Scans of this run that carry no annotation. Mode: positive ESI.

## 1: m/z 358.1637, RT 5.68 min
++++ 50-100%: m/z 156.036 / 277.136
+++ 15-50%: m/z 147.030 / 182.036 / 228.056 / 237.058 / 293.055 / 311.065 / 358.161
++ 4-15%: m/z 158.994 / 191.017 / 196.109 / 219.050 / 261.032

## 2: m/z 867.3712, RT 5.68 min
++++ 50-100%: m/z 453.166
+++ 15-50%: m/z 454.170
++ 4-15%: m/z 390.049 / 437.189 / 455.172
+ 0-4%: m/z 120.126 / 309.177 / 327.202 / 389.751 / 453.228 / 455.243 / 457.248 / 667.912 / 698.733

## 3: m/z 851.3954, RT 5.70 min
++++ 50-100%: m/z 437.193
+++ 15-50%: m/z 438.197
++ 4-15%: m/z 129.059 / 159.078 / 438.248 / 439.188 / 442.747 / 453.160 / 455.245 / 457.260 / 491.299 / 533.271 / 601.824 / 807.992

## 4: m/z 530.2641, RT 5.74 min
++++ 50-100%: m/z 211.208 / 285.240
+++ 15-50%: m/z 157.104 / 197.011 / 229.219 / 276.132 / 286.243 / 303.240 / 426.237 / 449.236 / 502.295 / 511.017 / 520.594 / 527.268

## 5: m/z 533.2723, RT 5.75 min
++++ 50-100%: m/z 533.270
++ 4-15%: m/z 134.991 / 184.072 / 203.051 / 294.897 / 309.167 / 318.179 / 353.193 / 377.995 / 393.224 / 420.472 / 481.853 / 518.331 / 531.228

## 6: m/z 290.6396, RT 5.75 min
++++ 50-100%: m/z 181.026 / 184.074 / 240.099
+++ 15-50%: m/z 104.106 / 112.993 / 119.082 / 125.000 / 136.931 / 162.947 / 166.064 / 180.958 / 193.053 / 198.972 / 210.975

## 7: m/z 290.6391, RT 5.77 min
++++ 50-100%: m/z 184.071
+++ 15-50%: m/z 104.108 / 124.999 / 136.929 / 162.947 / 180.957 / 181.026 / 193.047 / 240.098
++ 4-15%: m/z 112.991 / 171.098 / 210.967 / 228.976 / 263.094

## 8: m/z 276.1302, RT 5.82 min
++++ 50-100%: m/z 131.001 / 156.035
+++ 15-50%: m/z 99.986 / 109.022 / 112.990 / 118.026 / 119.082 / 147.029 / 149.011 / 158.998 / 167.025 / 191.024 / 203.021 / 227.022

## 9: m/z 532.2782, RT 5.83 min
++++ 50-100%: m/z 104.106 / 161.133 / 276.126
+++ 15-50%: m/z 132.105 / 235.144 / 291.137 / 305.184 / 352.244 / 373.440 / 376.917 / 396.998 / 424.165 / 452.274 / 452.516

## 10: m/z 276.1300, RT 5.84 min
++++ 50-100%: m/z 131.003 / 156.035 / 184.073
+++ 15-50%: m/z 105.067 / 110.033 / 112.992 / 124.999 / 142.045 / 147.032 / 181.028 / 191.023 / 192.960 / 212.948 / 223.101

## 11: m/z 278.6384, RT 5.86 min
++++ 50-100%: m/z 112.991 / 184.074
+++ 15-50%: m/z 104.106 / 124.997 / 147.030 / 151.061 / 158.036 / 162.946 / 166.056 / 166.083 / 192.960 / 201.048 / 210.980 / 252.054

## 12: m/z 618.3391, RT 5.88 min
++++ 50-100%: m/z 433.334
+++ 15-50%: m/z 125.098 / 179.144 / 359.291 / 377.310 / 434.333 / 435.335 / 513.302 / 535.281
++ 4-15%: m/z 184.080 / 205.158 / 307.106 / 389.304 / 532.458

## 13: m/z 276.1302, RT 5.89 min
++++ 50-100%: m/z 131.002 / 149.013 / 156.038
+++ 15-50%: m/z 91.052 / 109.101 / 112.988 / 119.084 / 147.035 / 177.009 / 191.025 / 193.974 / 212.950 / 221.032 / 233.035

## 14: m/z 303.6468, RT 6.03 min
++++ 50-100%: m/z 104.106 / 184.072 / 240.100
+++ 15-50%: m/z 112.991 / 125.000 / 131.002 / 149.031 / 180.955 / 181.026 / 191.037 / 208.002 / 212.233 / 231.070 / 265.108

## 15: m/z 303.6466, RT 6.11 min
++++ 50-100%: m/z 104.106 / 162.949 / 184.073 / 210.967 / 228.976
+++ 15-50%: m/z 129.071 / 136.931 / 139.998 / 155.085 / 167.042 / 180.958 / 181.031 / 234.102 / 240.100

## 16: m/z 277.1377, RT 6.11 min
++++ 50-100%: m/z 131.001 / 156.035
+++ 15-50%: m/z 96.014 / 109.098 / 119.092 / 125.022 / 147.030 / 148.022 / 149.009 / 151.065 / 182.979 / 203.023 / 212.945 / 230.954

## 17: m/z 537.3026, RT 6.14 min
++++ 50-100%: m/z 537.305
+++ 15-50%: m/z 104.104 / 107.089 / 157.089 / 163.988 / 170.995 / 203.045 / 221.144 / 249.181 / 341.040 / 362.382 / 370.416 / 419.188 / 499.112

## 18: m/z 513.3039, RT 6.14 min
++++ 50-100%: m/z 513.302
+++ 15-50%: m/z 184.071 / 346.908 / 387.300
++ 4-15%: m/z 104.105 / 125.060 / 132.099 / 135.118 / 199.103 / 203.057 / 241.148 / 328.074 / 347.164 / 347.672

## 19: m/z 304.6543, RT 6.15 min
++++ 50-100%: m/z 184.074 / 240.100
+++ 15-50%: m/z 104.107 / 112.990 / 124.999 / 131.082 / 181.029 / 185.074 / 192.965 / 210.967 / 233.086 / 240.031 / 241.096 / 266.105

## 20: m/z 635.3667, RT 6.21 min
++++ 50-100%: m/z 369.204
+++ 15-50%: m/z 370.208
++ 4-15%: m/z 289.156 / 300.134 / 371.213
+ 0-4%: m/z 109.100 / 199.072 / 227.181 / 305.111 / 307.154 / 369.288 / 372.211 / 437.108 / 543.286

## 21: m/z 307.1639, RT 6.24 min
++++ 50-100%: m/z 104.105 / 112.990 / 162.950 / 184.073
+++ 15-50%: m/z 105.110 / 117.071 / 136.929 / 144.088 / 166.978 / 180.954 / 192.957 / 210.968 / 216.979 / 305.158

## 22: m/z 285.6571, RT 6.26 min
++++ 50-100%: m/z 104.107 / 112.991 / 158.036 / 162.951 / 167.046 / 184.072 / 190.150 / 192.956 / 202.892 / 208.008 / 226.012 / 258.717 / 263.131 / 276.801

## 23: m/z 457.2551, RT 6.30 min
++++ 50-100%: m/z 331.154
+++ 15-50%: m/z 185.077 / 238.049 / 332.151 / 363.193 / 417.788
++ 4-15%: m/z 107.088 / 127.107 / 144.059 / 155.144 / 183.033 / 197.028 / 220.148 / 255.128

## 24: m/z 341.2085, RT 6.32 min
++++ 50-100%: m/z 105.071 / 117.069 / 122.096 / 131.087 / 134.095 / 135.103 / 174.088 / 175.133 / 185.134 / 212.148 / 227.072 / 240.172 / 297.126 / 301.210

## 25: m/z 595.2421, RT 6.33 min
++++ 50-100%: m/z 595.244
+++ 15-50%: m/z 104.107 / 246.957 / 264.970 / 282.977 / 327.163 / 331.217 / 357.014 / 375.029 / 387.245 / 393.271 / 418.137 / 429.744 / 472.164

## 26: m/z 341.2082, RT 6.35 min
++++ 50-100%: m/z 104.109 / 105.069 / 109.980 / 122.093 / 128.060 / 146.095 / 179.083 / 181.070 / 187.156 / 191.130 / 250.089 / 270.179 / 300.194 / 301.215

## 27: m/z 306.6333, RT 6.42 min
++++ 50-100%: m/z 136.931 / 154.939 / 184.072 / 240.097
+++ 15-50%: m/z 124.999 / 139.029 / 162.947 / 192.956 / 210.968 / 228.981 / 235.104 / 241.097 / 267.990 / 278.114

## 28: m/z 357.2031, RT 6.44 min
++++ 50-100%: m/z 231.097
+++ 15-50%: m/z 87.944 / 111.098 / 111.983 / 117.068 / 129.076 / 131.082 / 149.097 / 172.098 / 173.130 / 195.033 / 197.103 / 287.089 / 337.151

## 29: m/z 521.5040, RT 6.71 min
++++ 50-100%: m/z 184.073
+++ 15-50%: m/z 266.257
++ 4-15%: m/z 104.105 / 149.136 / 245.045 / 265.260 / 315.137 / 342.110 / 357.237 / 358.309 / 387.214 / 403.492 / 498.485 / 501.257

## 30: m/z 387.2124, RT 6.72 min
++++ 50-100%: m/z 299.125
+++ 15-50%: m/z 112.992 / 162.064 / 171.081 / 178.033 / 198.935 / 300.125 / 324.024 / 324.326 / 380.857
++ 4-15%: m/z 140.980 / 153.018 / 232.112 / 300.084

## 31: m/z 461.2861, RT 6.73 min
++++ 50-100%: m/z 333.165
++ 4-15%: m/z 156.038 / 161.991 / 171.115 / 197.126 / 204.031 / 207.029 / 294.898 / 304.124 / 310.316 / 334.170 / 351.990 / 368.347 / 446.310

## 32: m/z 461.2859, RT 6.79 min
++++ 50-100%: m/z 333.168
+++ 15-50%: m/z 104.109 / 121.103 / 163.105 / 169.051 / 198.092 / 231.055 / 252.130 / 325.129 / 340.158 / 357.177 / 376.187 / 408.693 / 459.242

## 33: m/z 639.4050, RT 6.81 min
++++ 50-100%: m/z 639.404
+++ 15-50%: m/z 184.072 / 186.083 / 251.133 / 271.326 / 294.990 / 301.133 / 364.909 / 370.849 / 387.194 / 435.010 / 435.109 / 437.741 / 514.592

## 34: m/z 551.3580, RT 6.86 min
++++ 50-100%: m/z 184.073 / 551.355
+++ 15-50%: m/z 212.944 / 407.230
++ 4-15%: m/z 107.966 / 185.082 / 193.087 / 203.105 / 207.998 / 209.001 / 295.185 / 380.911 / 461.263 / 464.267

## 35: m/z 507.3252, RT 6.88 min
++++ 50-100%: m/z 507.329
++ 4-15%: m/z 191.098 / 239.125 / 270.314 / 292.139 / 311.196 / 332.802 / 349.225 / 357.842 / 373.239 / 374.237 / 379.146 / 427.307 / 504.247

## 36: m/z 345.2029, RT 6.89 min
++++ 50-100%: m/z 219.098
+++ 15-50%: m/z 91.055 / 95.084 / 105.070 / 108.057 / 108.088 / 109.104 / 131.082 / 139.076 / 140.069 / 163.112 / 171.121 / 211.147 / 227.190

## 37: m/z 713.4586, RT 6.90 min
++++ 50-100%: m/z 363.217 / 373.235
+++ 15-50%: m/z 175.029 / 312.050 / 321.033 / 338.278 / 339.226 / 375.247 / 387.198 / 389.276 / 393.327 / 579.294 / 646.800 / 711.417

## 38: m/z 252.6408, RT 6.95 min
++++ 50-100%: m/z 136.931
+++ 15-50%: m/z 102.926 / 118.920 / 154.942 / 172.956
++ 4-15%: m/z 97.966 / 123.085 / 140.926 / 149.136 / 174.950 / 176.964 / 179.078 / 193.968 / 228.975

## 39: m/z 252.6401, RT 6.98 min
++++ 50-100%: m/z 118.920 / 136.931
+++ 15-50%: m/z 123.080 / 154.941 / 162.948 / 164.120 / 168.928 / 175.082 / 175.950 / 192.952 / 194.971 / 212.964 / 216.973 / 228.975

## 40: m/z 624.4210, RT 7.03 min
++++ 50-100%: m/z 184.074
+++ 15-50%: m/z 185.073 / 303.101 / 327.195 / 453.901
++ 4-15%: m/z 121.062 / 199.140 / 235.126 / 250.131 / 265.136 / 301.137 / 412.052 / 417.450 / 583.152

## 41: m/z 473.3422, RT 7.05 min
++++ 50-100%: m/z 473.345
++ 4-15%: m/z 186.895 / 223.075 / 225.074 / 239.079 / 309.195 / 315.165 / 347.245 / 349.203 / 375.354 / 385.219 / 413.353 / 415.273 / 425.191

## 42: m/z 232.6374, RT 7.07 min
++++ 50-100%: m/z 193.097
+++ 15-50%: m/z 152.064 / 166.082 / 175.087 / 179.143 / 184.094 / 221.126
++ 4-15%: m/z 97.994 / 122.077 / 123.083 / 170.928 / 194.100 / 203.116 / 205.095

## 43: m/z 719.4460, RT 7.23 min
++++ 50-100%: m/z 245.115 / 371.220
++ 4-15%: m/z 121.026 / 164.080 / 205.083 / 213.124 / 217.122 / 246.117 / 369.236 / 372.223 / 373.223
+ 0-4%: m/z 233.115 / 353.207 / 354.214

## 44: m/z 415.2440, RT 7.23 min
++++ 50-100%: m/z 150.128 / 327.156
+++ 15-50%: m/z 142.078 / 157.034 / 163.077 / 299.153 / 328.159
++ 4-15%: m/z 109.064 / 133.097 / 202.929 / 211.153 / 219.107 / 227.073 / 400.181

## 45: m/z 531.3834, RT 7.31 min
++++ 50-100%: m/z 531.383
+++ 15-50%: m/z 95.009 / 135.005 / 162.095 / 237.080 / 353.215 / 361.197 / 365.077 / 391.214 / 396.867 / 399.226 / 403.296 / 507.470 / 529.254

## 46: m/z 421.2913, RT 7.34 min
++++ 50-100%: m/z 403.279
+++ 15-50%: m/z 179.107 / 404.285 / 405.274
++ 4-15%: m/z 97.103 / 184.074 / 221.123 / 223.069 / 263.872 / 332.192 / 385.274 / 388.762 / 401.205 / 414.216

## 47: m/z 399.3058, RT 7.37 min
++++ 50-100%: m/z 399.307
++ 4-15%: m/z 110.106 / 113.988 / 123.114 / 124.119 / 131.089 / 137.060 / 150.141 / 171.986 / 173.021 / 184.066 / 256.902 / 294.235 / 323.133

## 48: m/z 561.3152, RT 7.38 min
++++ 50-100%: m/z 195.003
+++ 15-50%: m/z 176.988 / 177.163 / 196.010 / 204.093 / 215.061 / 367.318 / 442.482
++ 4-15%: m/z 111.117 / 175.035 / 269.206 / 415.294 / 428.831 / 474.364

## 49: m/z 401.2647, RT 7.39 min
++++ 50-100%: m/z 399.307
++ 4-15%: m/z 93.067 / 105.072 / 117.069 / 139.007 / 153.124 / 259.176 / 263.958 / 272.172 / 298.047 / 311.236 / 318.226 / 332.204 / 399.366

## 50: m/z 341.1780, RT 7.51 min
++++ 50-100%: m/z 341.178
+++ 15-50%: m/z 131.083 / 145.100 / 166.033 / 209.085 / 223.067
++ 4-15%: m/z 141.074 / 143.088 / 155.093 / 179.071 / 197.055 / 201.043 / 239.053 / 297.130

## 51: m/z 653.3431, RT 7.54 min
++++ 50-100%: m/z 653.345
+++ 15-50%: m/z 575.306 / 576.315 / 635.331
++ 4-15%: m/z 204.045 / 373.236 / 420.203 / 513.324 / 547.306 / 549.322 / 577.315 / 593.322 / 610.350 / 636.337

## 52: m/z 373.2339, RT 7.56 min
++++ 50-100%: m/z 245.114
+++ 15-50%: m/z 124.051 / 131.086 / 134.100 / 161.093 / 164.079 / 183.122 / 190.100 / 199.150 / 233.101 / 246.119 / 309.118 / 332.253 / 355.159

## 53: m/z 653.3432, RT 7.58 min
++++ 50-100%: m/z 653.347
+++ 15-50%: m/z 150.131 / 184.077 / 329.210 / 359.191 / 531.325 / 568.111 / 575.298 / 576.319 / 635.330
++ 4-15%: m/z 158.973 / 398.192 / 549.332 / 613.111

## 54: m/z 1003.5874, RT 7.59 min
++++ 50-100%: m/z 373.232
+++ 15-50%: m/z 215.141 / 245.116 / 355.219 / 374.238 / 375.243 / 653.342
++ 4-15%: m/z 164.080 / 193.081 / 194.086 / 233.107 / 369.206 / 375.290 / 654.350

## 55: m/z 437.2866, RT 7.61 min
++++ 50-100%: m/z 403.281
+++ 15-50%: m/z 221.112 / 349.198 / 404.286
++ 4-15%: m/z 99.041 / 123.122 / 124.111 / 147.041 / 266.285 / 317.896 / 333.194 / 350.219 / 365.183 / 385.283

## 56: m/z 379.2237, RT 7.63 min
++++ 50-100%: m/z 179.143
+++ 15-50%: m/z 95.082 / 111.083 / 123.081 / 149.017 / 167.137 / 175.142 / 180.150 / 190.999 / 294.204
++ 4-15%: m/z 137.129 / 153.123 / 192.150 / 363.280

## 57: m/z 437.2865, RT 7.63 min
++++ 50-100%: m/z 403.279
+++ 15-50%: m/z 332.195 / 349.197 / 350.198 / 404.284
++ 4-15%: m/z 204.112 / 219.074 / 221.113 / 259.111 / 266.286 / 363.288 / 375.300 / 404.824 / 405.279

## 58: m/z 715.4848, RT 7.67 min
++++ 50-100%: m/z 355.224
+++ 15-50%: m/z 285.074 / 356.225 / 357.232 / 380.232 / 380.348 / 383.264 / 385.196
++ 4-15%: m/z 226.956 / 378.337 / 379.332 / 384.258 / 387.249 / 464.894

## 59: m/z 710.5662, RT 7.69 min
++++ 50-100%: m/z 355.223 / 378.334
+++ 15-50%: m/z 356.223 / 379.239 / 379.337
++ 4-15%: m/z 177.089 / 267.114 / 342.869 / 358.227 / 359.264 / 377.072 / 381.244 / 487.848 / 707.378

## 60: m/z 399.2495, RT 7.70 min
++++ 50-100%: m/z 273.146
+++ 15-50%: m/z 95.086 / 107.084 / 119.080 / 121.097 / 134.056 / 139.079 / 161.090 / 164.143 / 165.093 / 171.115 / 192.139 / 193.098 / 195.138

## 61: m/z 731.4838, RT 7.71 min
++++ 50-100%: m/z 355.222
+++ 15-50%: m/z 273.147 / 356.229 / 399.245
++ 4-15%: m/z 184.074 / 239.137 / 243.143 / 274.145 / 313.176 / 320.876 / 359.259 / 381.237 / 460.876 / 587.152

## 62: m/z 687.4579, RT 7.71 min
++++ 50-100%: m/z 355.222
+++ 15-50%: m/z 356.222 / 685.420
++ 4-15%: m/z 158.963 / 194.017 / 220.934 / 243.941 / 276.100 / 279.190 / 307.151 / 315.155 / 327.181 / 355.294 / 627.421

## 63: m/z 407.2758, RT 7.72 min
++++ 50-100%: m/z 407.275
+++ 15-50%: m/z 281.170 / 295.150
++ 4-15%: m/z 119.090 / 121.104 / 131.086 / 132.109 / 158.998 / 206.174 / 283.182 / 297.163 / 320.124 / 359.229 / 389.280

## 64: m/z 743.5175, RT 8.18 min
++++ 50-100%: m/z 383.255
+++ 15-50%: m/z 384.260
++ 4-15%: m/z 184.074 / 220.934 / 262.983 / 336.932 / 349.214 / 356.898 / 381.241 / 381.269 / 382.451 / 385.180 / 385.258 / 472.961

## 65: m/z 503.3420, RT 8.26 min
++++ 50-100%: m/z 503.343
+++ 15-50%: m/z 177.161 / 178.166 / 222.173 / 245.083 / 261.127 / 293.127 / 308.374 / 340.287 / 345.365 / 397.257 / 418.358 / 444.400 / 500.871

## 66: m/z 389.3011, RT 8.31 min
++++ 50-100%: m/z 179.143
+++ 15-50%: m/z 109.066 / 123.080 / 180.147
++ 4-15%: m/z 109.102 / 133.101 / 135.079 / 145.105 / 159.116 / 163.108 / 167.145 / 177.128 / 333.241 / 389.298

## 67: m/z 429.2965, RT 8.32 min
++++ 50-100%: m/z 411.288
+++ 15-50%: m/z 214.017 / 311.295 / 412.288 / 413.295 / 427.339 / 429.296
++ 4-15%: m/z 90.973 / 147.031 / 177.126 / 201.201 / 333.242 / 389.301 / 390.324

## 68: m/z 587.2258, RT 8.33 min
++++ 50-100%: m/z 587.226
++ 4-15%: m/z 115.072 / 333.198 / 398.169 / 453.147 / 483.226 / 501.218 / 511.189 / 527.208 / 529.225 / 543.225 / 543.287 / 544.250 / 554.332

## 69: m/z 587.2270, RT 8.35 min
++++ 50-100%: m/z 587.230
++ 4-15%: m/z 95.088 / 226.953 / 242.916 / 429.330 / 483.208 / 511.217 / 513.239 / 527.208 / 528.231 / 543.241 / 543.417 / 544.240 / 544.313

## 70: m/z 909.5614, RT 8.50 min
++++ 50-100%: m/z 107.966 / 158.964 / 184.074 / 192.940 / 226.952 / 240.145 / 255.138 / 294.935 / 427.139 / 459.312 / 472.905 / 563.364 / 659.341 / 892.613

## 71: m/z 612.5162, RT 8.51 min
++++ 50-100%: m/z 297.207 / 612.518
+++ 15-50%: m/z 239.242 / 253.146
++ 4-15%: m/z 195.173 / 200.958 / 213.185 / 227.127 / 235.129 / 240.237 / 298.210 / 357.278 / 362.920 / 610.503

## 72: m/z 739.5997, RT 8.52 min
++++ 50-100%: m/z 381.296
+++ 15-50%: m/z 382.296
++ 4-15%: m/z 107.970 / 175.952 / 184.077 / 185.077 / 279.204 / 313.021 / 381.972 / 383.923 / 389.881 / 396.832 / 439.204 / 657.947

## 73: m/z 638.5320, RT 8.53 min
++++ 50-100%: m/z 638.532
+++ 15-50%: m/z 177.163 / 191.921 / 192.947 / 281.129 / 283.272 / 297.206 / 371.201 / 636.510
++ 4-15%: m/z 262.937 / 279.094 / 281.176 / 291.181 / 310.218

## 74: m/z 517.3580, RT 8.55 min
++++ 50-100%: m/z 517.360
+++ 15-50%: m/z 107.965 / 122.970 / 157.082 / 158.965 / 186.885 / 226.956
++ 4-15%: m/z 123.043 / 269.134 / 291.147 / 295.999 / 321.904 / 456.347 / 499.353

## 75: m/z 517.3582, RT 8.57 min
++++ 50-100%: m/z 517.364
+++ 15-50%: m/z 107.970 / 122.977 / 158.965 / 175.976 / 246.038 / 298.958 / 320.894 / 365.245 / 375.112 / 485.358 / 499.371 / 500.363 / 515.414

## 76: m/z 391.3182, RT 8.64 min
++++ 50-100%: m/z 179.144
+++ 15-50%: m/z 123.096 / 149.094 / 180.147 / 181.153 / 391.315
++ 4-15%: m/z 105.070 / 111.117 / 120.092 / 135.118 / 161.133 / 165.125 / 175.148 / 389.272

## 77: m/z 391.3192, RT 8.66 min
++++ 50-100%: m/z 179.143
+++ 15-50%: m/z 123.082 / 180.146 / 193.158 / 303.235
++ 4-15%: m/z 91.053 / 107.084 / 109.060 / 119.084 / 200.169 / 291.235 / 335.259 / 359.291 / 391.321

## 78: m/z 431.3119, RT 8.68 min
++++ 50-100%: m/z 413.303
+++ 15-50%: m/z 138.986 / 159.968 / 180.004 / 192.065 / 226.954 / 287.171 / 305.873 / 414.300 / 421.216
++ 4-15%: m/z 158.960 / 194.938 / 335.261 / 429.330

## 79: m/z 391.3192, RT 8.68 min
++++ 50-100%: m/z 123.080 / 179.142
+++ 15-50%: m/z 93.071 / 109.100 / 119.086 / 121.102 / 124.083 / 133.099 / 148.129 / 303.229 / 335.260 / 336.263 / 359.287 / 391.320

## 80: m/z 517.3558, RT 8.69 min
++++ 50-100%: m/z 517.360
+++ 15-50%: m/z 158.965 / 244.881 / 271.195 / 313.215 / 479.214 / 480.805 / 515.381
++ 4-15%: m/z 242.076 / 259.098 / 312.096 / 431.307 / 447.366 / 499.352

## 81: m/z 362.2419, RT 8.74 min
++++ 50-100%: m/z 362.243
+++ 15-50%: m/z 149.023 / 185.058
++ 4-15%: m/z 90.975 / 95.082 / 121.099 / 123.083 / 137.047 / 158.963 / 180.140 / 189.119 / 287.144 / 344.237 / 345.190

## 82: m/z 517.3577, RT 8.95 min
++++ 50-100%: m/z 517.354
+++ 15-50%: m/z 90.979 / 385.239 / 433.161 / 499.353
++ 4-15%: m/z 107.967 / 158.969 / 173.100 / 226.902 / 237.114 / 450.331 / 452.204 / 460.353 / 485.342

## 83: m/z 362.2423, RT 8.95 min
++++ 50-100%: m/z 362.241
+++ 15-50%: m/z 180.145 / 180.167 / 285.145
++ 4-15%: m/z 102.951 / 122.977 / 123.076 / 158.963 / 179.148 / 184.204 / 226.947 / 240.059 / 271.907 / 315.134

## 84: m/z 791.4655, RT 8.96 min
++++ 50-100%: m/z 791.471
++ 4-15%: m/z 184.074 / 185.083 / 226.955 / 245.189 / 267.124 / 368.890 / 417.325 / 464.131 / 729.483 / 730.473 / 730.512 / 788.560 / 789.554

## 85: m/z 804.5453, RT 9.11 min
++++ 50-100%: m/z 155.110 / 226.947 / 745.469 / 746.488
+++ 15-50%: m/z 133.109 / 184.071 / 256.890 / 311.928 / 401.238 / 406.364 / 446.913 / 462.893 / 607.769 / 675.523

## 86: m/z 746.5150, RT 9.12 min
++++ 50-100%: m/z 746.517
+++ 15-50%: m/z 200.954 / 226.950 / 427.942
++ 4-15%: m/z 104.107 / 158.967 / 243.949 / 252.877 / 304.914 / 329.255 / 352.929 / 365.256 / 472.903 / 543.789

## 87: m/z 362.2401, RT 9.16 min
++++ 50-100%: m/z 362.241
+++ 15-50%: m/z 158.962
++ 4-15%: m/z 102.953 / 107.083 / 123.087 / 125.098 / 131.091 / 135.117 / 137.057 / 150.132 / 159.034 / 232.064 / 307.222 / 346.201

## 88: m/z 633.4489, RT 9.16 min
++++ 50-100%: m/z 285.218
+++ 15-50%: m/z 105.070 / 107.091 / 145.103 / 178.134 / 187.111 / 226.948 / 227.145 / 281.206 / 307.197 / 331.224 / 359.257 / 368.932 / 633.441

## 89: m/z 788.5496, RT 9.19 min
++++ 50-100%: m/z 226.951 / 451.375 / 729.477 / 730.482
+++ 15-50%: m/z 153.055 / 174.946 / 294.933 / 316.868 / 362.928 / 373.899 / 377.162 / 393.309 / 452.374 / 514.905

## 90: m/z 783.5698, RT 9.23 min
++++ 50-100%: m/z 393.297 / 413.266
+++ 15-50%: m/z 394.300
++ 4-15%: m/z 184.074 / 395.304 / 414.269 / 415.265
+ 0-4%: m/z 226.953 / 243.956 / 301.145 / 393.205

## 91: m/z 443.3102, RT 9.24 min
++++ 50-100%: m/z 411.289
+++ 15-50%: m/z 412.285 / 413.268 / 439.507
++ 4-15%: m/z 107.968 / 129.982 / 179.068 / 211.148 / 274.219 / 301.136 / 326.365 / 389.308 / 391.329 / 438.503

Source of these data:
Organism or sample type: Acropora yongei
Mass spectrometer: maXis
Study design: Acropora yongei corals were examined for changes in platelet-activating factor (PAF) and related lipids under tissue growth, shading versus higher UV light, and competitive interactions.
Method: C18 UPLC, positive ESI, maXis Q-TOF
Extract: 70% methanol
Material: coral tissue extract
Study: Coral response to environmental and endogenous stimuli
